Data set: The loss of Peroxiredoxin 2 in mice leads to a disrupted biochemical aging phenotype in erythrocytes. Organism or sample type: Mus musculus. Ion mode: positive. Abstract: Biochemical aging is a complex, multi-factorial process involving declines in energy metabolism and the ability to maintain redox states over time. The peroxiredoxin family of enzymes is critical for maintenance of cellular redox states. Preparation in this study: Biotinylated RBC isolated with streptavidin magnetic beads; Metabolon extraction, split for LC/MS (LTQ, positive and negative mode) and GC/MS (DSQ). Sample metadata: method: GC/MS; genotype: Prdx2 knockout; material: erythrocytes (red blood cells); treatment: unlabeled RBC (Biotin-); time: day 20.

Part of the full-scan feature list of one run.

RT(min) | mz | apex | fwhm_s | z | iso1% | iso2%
13.72 | 428.8 | 8.1e4 | 1 | - | - | -
13.73 | 343.2 | 7.8e4 | 1 | - | - | -
13.73 | 148.1 | 9.5e4 | 2 | - | - | -
13.73 | 149.2 | 6.5e4 | 2 | - | - | -
13.74 | 283.1 | 8.2e4 | 3 | - | - | -
13.74 | 221.3 | 6.7e4 | 2 | - | - | -
13.74 | 134.9 | 6.6e4 | 2 | - | - | -
13.75 | 178.9 | 6.5e4 | 1 | - | - | -
13.75 | 325.4 | 7.7e4 | 2 | - | - | -
13.76 | 205.9 | 9.6e4 | 4 | - | - | -
13.77 | 77.1 | 7.5e4 | 1 | - | - | -
13.78 | 82.3 | 6.6e4 | 1 | - | - | -
13.78 | 341.4 | 1.4e5 | 2 | - | - | -
13.78 | 267.1 | 7.6e4 | 3 | - | - | -
13.79 | 253.0 | 6.6e4 | 4 | - | - | -
13.79 | 72.3 | 1.2e5 | 3 | - | - | -
13.80 | 327.2 | 6.5e4 | 2 | - | - | -
13.82 | 146.2 | 8.4e4 | 3 | - | - | -
13.82 | 342.1 | 7.5e4 | 3 | - | - | -
13.83 | 327.0 | 6.9e4 | 5 | - | - | -
13.83 | 265.1 | 7.1e4 | 1 | - | - | -
13.84 | 128.8 | 6.6e4 | 2 | - | - | -
13.84 | 129.2 | 8.9e4 | 1 | - | - | -
13.84 | 68.9 | 7.0e4 | 4 | - | - | -
13.84 | 95.2 | 7.0e4 | 2 | - | - | -
13.84 | 194.2 | 6.4e4 | 2 | - | - | -
13.85 | 311.4 | 9.4e4 | 3 | - | - | -
13.85 | 355.2 | 8.3e4 | 2 | - | - | -
13.85 | 429.1 | 7.9e4 | 3 | - | - | -
13.86 | 131.2 | 1.7e5 | 1 | - | - | -
13.86 | 394.6 | 6.6e4 | 1 | 1 | 33 | -
13.87 | 205.6 | 9.7e4 | 3 | - | - | -
13.87 | 355.0 | 8.1e4 | 2 | - | - | -
13.87 | 149.2 | 7.3e4 | 4 | - | - | -
13.87 | 169.1 | 8.2e4 | 2 | - | - | -
13.87 | 343.2 | 7.5e4 | 4 | - | - | -
13.87 | 253.1 | 6.5e4 | 2 | - | - | -
13.87 | 210.2 | 6.3e4 | 1 | - | - | -
13.88 | 72.0 | 8.6e4 | 2 | - | - | -
13.88 | 117.1 | 7.1e4 | 3 | - | - | -
13.88 | 415.2 | 6.7e4 | 1 | - | - | -
13.91 | 205.1 | 1.1e5 | 3 | - | - | -
13.91 | 193.1 | 1.5e5 | 8 | - | - | -
13.91 | 221.1 | 1.5e5 | 4 | - | - | -
13.91 | 66.1 | 6.4e4 | 1 | - | - | -
13.91 | 218.9 | 6.3e4 | 2 | - | - | -
13.92 | 313.2 | 7.8e4 | 1 | - | - | -
13.92 | 340.5 | 6.8e4 | 2 | - | - | -
13.92 | 355.1 | 1.2e5 | 2 | - | - | -
13.93 | 279.5 | 8.2e4 | 1 | - | - | -
13.93 | 301.2 | 6.4e4 | 2 | - | - | -
13.94 | 118.9 | 6.7e4 | 2 | - | - | -
13.94 | 191.0 | 2.3e5 | 1 | - | - | -
13.95 | 313.1 | 6.4e4 | 1 | - | - | -
13.96 | 342.1 | 9.8e4 | 4 | - | - | -
13.97 | 72.3 | 1.6e5 | 5 | - | - | -
13.97 | 299.1 | 1.5e5 | 15 | - | - | -
13.99 | 197.2 | 6.3e4 | 6 | - | - | -
14.00 | 206.2 | 1.6e5 | 13 | - | - | -
14.01 | 205.8 | 1.0e5 | 2 | - | - | -
14.01 | 92.8 | 6.5e4 | 1 | - | - | -
14.02 | 298.7 | 1.0e5 | 2 | - | - | -
14.02 | 177.1 | 6.8e4 | 2 | - | - | -
14.02 | 77.1 | 7.8e4 | 8 | - | - | -
14.02 | 162.9 | 6.7e4 | 1 | - | - | -
14.03 | 195.2 | 6.4e4 | 2 | - | - | -
14.04 | 280.8 | 2.4e5 | 2 | - | - | -
14.04 | 210.0 | 6.7e4 | 2 | - | - | -
14.04 | 340.7 | 1.7e5 | 2 | - | - | -
14.04 | 341.4 | 1.1e5 | 2 | - | - | -
14.04 | 131.1 | 7.4e4 | 4 | - | - | -
14.04 | 133.3 | 1.0e5 | 1 | - | - | -
14.04 | 325.1 | 9.7e4 | 6 | - | - | -
14.05 | 265.1 | 8.5e4 | 1 | - | - | -
14.05 | 249.1 | 6.7e4 | 3 | - | - | -
14.05 | 221.3 | 9.8e4 | 1 | - | - | -
14.06 | 95.3 | 6.6e4 | 3 | - | - | -
14.07 | 203.2 | 6.4e4 | 1 | - | - | -
14.07 | 129.2 | 7.2e4 | 3 | - | - | -
14.08 | 326.8 | 7.4e4 | 2 | - | - | -
14.09 | 429.1 | 1.0e5 | 3 | - | - | -
14.09 | 190.6 | 9.7e4 | 1 | - | - | -
14.09 | 265.0 | 1.0e5 | 2 | - | - | -
14.09 | 78.1 | 7.4e4 | 2 | - | - | -
14.09 | 315.1 | 6.3e4 | 2 | - | - | -
14.09 | 117.1 | 7.5e4 | 2 | - | - | -
14.10 | 268.8 | 7.3e4 | 2 | - | - | -
14.10 | 96.9 | 6.3e4 | 3 | - | - | -
14.10 | 57.2 | 8.1e4 | 5 | - | - | -
14.11 | 205.3 | 1.2e5 | 5 | - | - | -
14.12 | 146.1 | 6.9e4 | 4 | - | - | -
14.12 | 206.4 | 2.5e5 | 3 | - | - | -
14.12 | 280.6 | 1.5e5 | 2 | - | - | -
14.13 | 129.2 | 7.0e4 | 4 | - | - | -
14.13 | 205.0 | 1.0e5 | 5 | - | - | -
14.13 | 192.1 | 9.2e4 | 1 | - | - | -
14.13 | 97.2 | 6.2e4 | 2 | - | - | -
14.14 | 429.1 | 9.1e4 | 4 | - | - | -
14.15 | 59.1 | 8.0e4 | 5 | - | - | -
14.15 | 279.6 | 7.9e4 | 3 | - | - | -
14.15 | 81.1 | 6.7e4 | 2 | - | - | -
14.15 | 313.8 | 7.0e4 | 1 | - | - | -
14.17 | 131.1 | 8.0e4 | 4 | - | - | -
14.18 | 325.2 | 1.3e5 | 1 | - | - | -
14.18 | 194.2 | 7.4e4 | 3 | - | - | -
14.18 | 300.2 | 7.4e4 | 2 | - | - | -
14.18 | 205.8 | 1.3e5 | 2 | - | - | -
14.19 | 192.1 | 8.6e4 | 2 | - | - | -
14.20 | 354.8 | 9.4e4 | 3 | - | - | -
14.20 | 71.2 | 6.5e4 | 5 | - | - | -
14.21 | 146.5 | 1.2e5 | 1 | - | - | -
14.21 | 176.3 | 6.5e4 | 2 | - | - | -
14.21 | 197.2 | 8.2e4 | 6 | 1 | 21 | -
14.21 | 132.6 | 7.0e4 | 4 | - | - | -
14.22 | 343.1 | 1.0e5 | 1 | 1 | 29 | -
14.22 | 134.0 | 7.3e4 | 1 | - | - | -
14.23 | 355.1 | 1.5e5 | 4 | - | - | -
14.23 | 133.1 | 1.5e5 | 3 | - | - | -
14.23 | 430.1 | 7.5e4 | 1 | - | - | -
14.23 | 128.9 | 6.3e4 | 2 | - | - | -
14.24 | 326.2 | 6.5e4 | 1 | - | - | -
14.24 | 252.5 | 6.6e4 | 2 | - | - | -
14.24 | 313.2 | 6.9e4 | 2 | - | - | -
14.25 | 239.0 | 6.9e4 | 1 | - | - | -
14.25 | 250.8 | 6.9e4 | 2 | - | - | -
14.25 | 145.7 | 6.5e4 | 2 | - | - | -
14.26 | 299.1 | 1.5e5 | 8 | - | - | -
14.26 | 148.2 | 1.1e5 | 3 | - | - | -
14.26 | 265.2 | 9.3e4 | 4 | - | - | -
14.26 | 204.5 | 7.2e4 | 4 | - | - | -
14.27 | 280.2 | 1.3e5 | 2 | - | - | -
14.27 | 340.4 | 8.0e4 | 5 | - | - | -
14.27 | 69.0 | 7.4e4 | 2 | - | - | -
14.28 | 77.2 | 9.2e4 | 1 | - | - | -
14.28 | 119.1 | 8.9e4 | 2 | - | - | -
14.28 | 71.2 | 6.8e4 | 2 | - | - | -
14.29 | 57.1 | 7.6e4 | 1 | - | - | -
14.29 | 117.3 | 6.3e4 | 3 | - | - | -
14.29 | 192.2 | 8.6e4 | 4 | - | - | -
14.30 | 205.3 | 1.1e5 | 3 | - | - | -
14.30 | 340.5 | 9.0e4 | 1 | - | - | -
14.30 | 93.2 | 7.3e4 | 5 | - | - | -
14.30 | 327.4 | 6.5e4 | 1 | - | - | -
14.31 | 57.2 | 7.5e4 | 3 | - | - | -
14.31 | 85.2 | 7.1e4 | 2 | - | - | -
14.32 | 96.9 | 8.6e4 | 1 | - | - | -
14.32 | 324.7 | 7.3e4 | 2 | - | - | -
14.32 | 95.2 | 6.7e4 | 4 | - | - | -
14.32 | 401.2 | 6.5e4 | 2 | - | - | -
14.32 | 210.2 | 6.4e4 | 3 | - | - | -
14.33 | 206.4 | 2.8e5 | 3 | - | - | -
14.33 | 266.2 | 8.2e4 | 1 | - | - | -
14.33 | 115.0 | 7.5e4 | 4 | - | - | -
14.34 | 211.1 | 1.1e5 | 1 | 1 | 16 | 23
14.34 | 298.4 | 8.0e4 | 2 | - | - | -
14.34 | 239.0 | 6.3e4 | 2 | - | - | -
14.34 | 133.0 | 2.3e5 | 17 | - | - | -
14.34 | 280.5 | 1.4e5 | 3 | - | - | -
14.34 | 249.1 | 9.5e4 | 2 | - | - | -
14.35 | 354.9 | 1.0e5 | 2 | - | - | -
14.35 | 149.2 | 8.1e4 | 4 | - | - | -
14.35 | 95.3 | 7.7e4 | 2 | - | - | -
14.35 | 134.2 | 6.7e4 | 2 | - | - | -
14.36 | 129.0 | 1.1e5 | 3 | - | - | -
14.36 | 146.3 | 1.5e5 | 6 | - | - | -
14.36 | 253.1 | 8.1e4 | 1 | - | - | -
14.36 | 428.6 | 6.8e4 | 3 | - | - | -
14.37 | 204.6 | 1.3e5 | 1 | - | - | -
14.37 | 71.0 | 6.4e4 | 3 | - | - | -
14.37 | 340.1 | 6.4e4 | 3 | - | - | -
14.39 | 56.1 | 8.9e4 | 1 | - | - | -
14.39 | 205.5 | 1.3e5 | 2 | - | - | -
14.39 | 300.1 | 7.0e4 | 2 | - | - | -
14.39 | 190.1 | 6.3e4 | 6 | - | - | -
14.39 | 97.1 | 7.5e4 | 4 | - | - | -
14.39 | 357.2 | 6.7e4 | 2 | - | - | -
14.39 | 298.3 | 6.6e4 | 1 | - | - | -
14.40 | 202.8 | 6.7e4 | 1 | - | - | -
14.40 | 315.2 | 9.5e4 | 1 | 1 | 24 | 25
14.40 | 251.0 | 6.5e4 | 4 | - | - | -
14.41 | 117.1 | 8.6e4 | 4 | - | - | -
14.41 | 169.1 | 7.4e4 | 1 | - | - | -
14.41 | 221.2 | 1.5e5 | 6 | - | - | -
14.42 | 342.7 | 7.5e4 | 2 | - | - | -
14.42 | 266.5 | 7.2e4 | 3 | - | - | -
14.42 | 81.1 | 9.4e4 | 3 | - | - | -
14.42 | 401.1 | 7.9e4 | 2 | 1 | 43 | -
14.42 | 163.1 | 7.5e4 | 3 | - | - | -
14.42 | 134.1 | 7.0e4 | 4 | - | - | -
14.43 | 149.2 | 8.0e4 | 3 | - | - | -
14.44 | 148.3 | 7.2e4 | 2 | - | - | -
14.44 | 249.0 | 9.9e4 | 2 | - | - | -
14.44 | 59.1 | 7.6e4 | 2 | - | - | -
14.45 | 135.3 | 8.1e4 | 2 | - | - | -
14.45 | 118.1 | 7.2e4 | 2 | - | - | -
14.45 | 203.6 | 6.6e4 | 3 | - | - | -
14.45 | 56.2 | 7.1e4 | 1 | - | - | -
14.45 | 219.3 | 6.5e4 | 6 | - | - | -
14.46 | 355.1 | 1.5e5 | 3 | - | - | -
14.46 | 131.1 | 9.0e4 | 6 | - | - | -
